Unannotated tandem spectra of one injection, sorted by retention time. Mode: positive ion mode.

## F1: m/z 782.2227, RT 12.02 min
99.081 32
117.091 74
157.108 40
175.132 39
186.124 51
197.116 30
215.144 23
233.176 35
244.166 29
291.219 26
313.195 28
380.249 44
380.744 22
389.249 40
409.267 80
409.769 43
438.290 87
438.789 42
447.300 49
466.300 27
467.309 65
467.815 62
468.320 21
496.329 100
496.840 61
505.340 42
525.354 77
525.857 31
554.371 52
563.377 31
583.396 53
612.917 19
621.421 46
670.455 23
679.462 33
737.508 73

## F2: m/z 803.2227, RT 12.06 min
117.091 5
157.104 4
186.125 4
233.172 3
371.233 3
380.247 5
389.250 4
409.272 5
409.771 6
438.289 6
438.789 6
447.293 6
467.310 10
467.812 5
468.313 3
495.325 3
496.333 9
496.837 3
505.335 5
525.345 5
525.857 5
554.367 4
563.377 3
583.396 5
612.421 3
612.938 4
621.420 4
670.456 3
679.468 4
737.510 3
738.501 3
783.546 3
783.874 5
795.540 3
796.561 4
803.225 100

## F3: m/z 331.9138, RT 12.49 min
105.034 28
106.037 4
149.060 100
150.064 10
190.874 9
191.876 4
201.862 4
208.884 20
210.923 3
218.867 8
226.893 32
227.894 7
234.896 5
236.879 6
237.885 5
252.914 3
253.882 5
254.888 12
255.889 3
282.882 4

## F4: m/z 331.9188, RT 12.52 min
105.036 20
106.036 3
149.061 100
150.064 9
150.986 3
190.874 7
204.892 2
208.883 6
218.872 3
224.899 3
226.895 22
227.898 4
236.878 3
252.904 3
254.892 4

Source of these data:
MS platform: maXis
Method: C18 RP-UPLC maXis Impact positive mode
Run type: blank
